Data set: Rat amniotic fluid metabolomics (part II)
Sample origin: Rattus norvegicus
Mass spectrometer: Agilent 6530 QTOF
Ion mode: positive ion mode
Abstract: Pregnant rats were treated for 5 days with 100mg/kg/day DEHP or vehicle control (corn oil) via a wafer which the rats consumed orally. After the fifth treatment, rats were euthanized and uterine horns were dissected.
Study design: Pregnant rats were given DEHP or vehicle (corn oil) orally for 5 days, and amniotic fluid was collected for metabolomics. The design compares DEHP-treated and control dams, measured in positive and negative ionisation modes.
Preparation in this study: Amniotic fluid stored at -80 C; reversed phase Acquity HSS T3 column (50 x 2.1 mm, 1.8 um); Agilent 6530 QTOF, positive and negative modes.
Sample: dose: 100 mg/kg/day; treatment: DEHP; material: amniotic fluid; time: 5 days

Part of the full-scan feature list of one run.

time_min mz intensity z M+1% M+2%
16.84 139.968 2.9e3 - - -
16.87 273.147 2.5e3 - - -
16.87 252.196 2.0e3 - - -
16.88 246.152 1.8e3 - - -
16.90 245.152 3.6e3 - - -
16.91 140.068 2.1e3 - - -
16.91 136.042 1.9e3 - - -
16.94 348.991 3.6e3 - - -
16.95 350.989 3.8e3 - - -
16.96 186.989 3.8e3 - - -
17.00 257.169 2.5e3 - - -
17.01 186.988 4.1e3 - - -
17.04 251.133 2.8e3 - - -
17.04 391.209 2.2e3 1 27 -
17.05 273.111 9.0e3 1 17 -
17.06 259.096 5.3e3 - - -
17.06 144.986 2.8e3 - - -
17.08 140.994 3.4e3 - - -
17.11 331.152 5.2e3 1 26 -
17.12 249.112 5.3e3 - - -
17.12 207.135 2.3e3 - - -
17.14 207.137 2.1e3 - - -
17.15 302.270 2.4e3 - - -
17.16 302.267 3.0e3 - - -
17.16 143.030 2.4e3 - - -
17.18 371.184 3.2e3 - - -
17.18 318.300 1.8e3 1 25 -
17.21 227.163 1.8e3 - - -
17.22 140.994 3.3e3 - - -
17.25 275.162 3.2e3 - - -
17.25 152.948 1.9e3 - - -
17.26 253.171 1.8e3 - - -
17.27 156.991 2.1e3 - - -
17.28 826.080 2.9e3 3 151 -
17.28 237.147 1.8e3 - - -
17.31 271.169 2.5e3 - - -
17.31 239.168 1.9e3 - - -
17.31 142.065 1.8e3 - - -
17.31 195.584 6.1e3 2 32 -
17.31 97.970 5.6e3 - - -
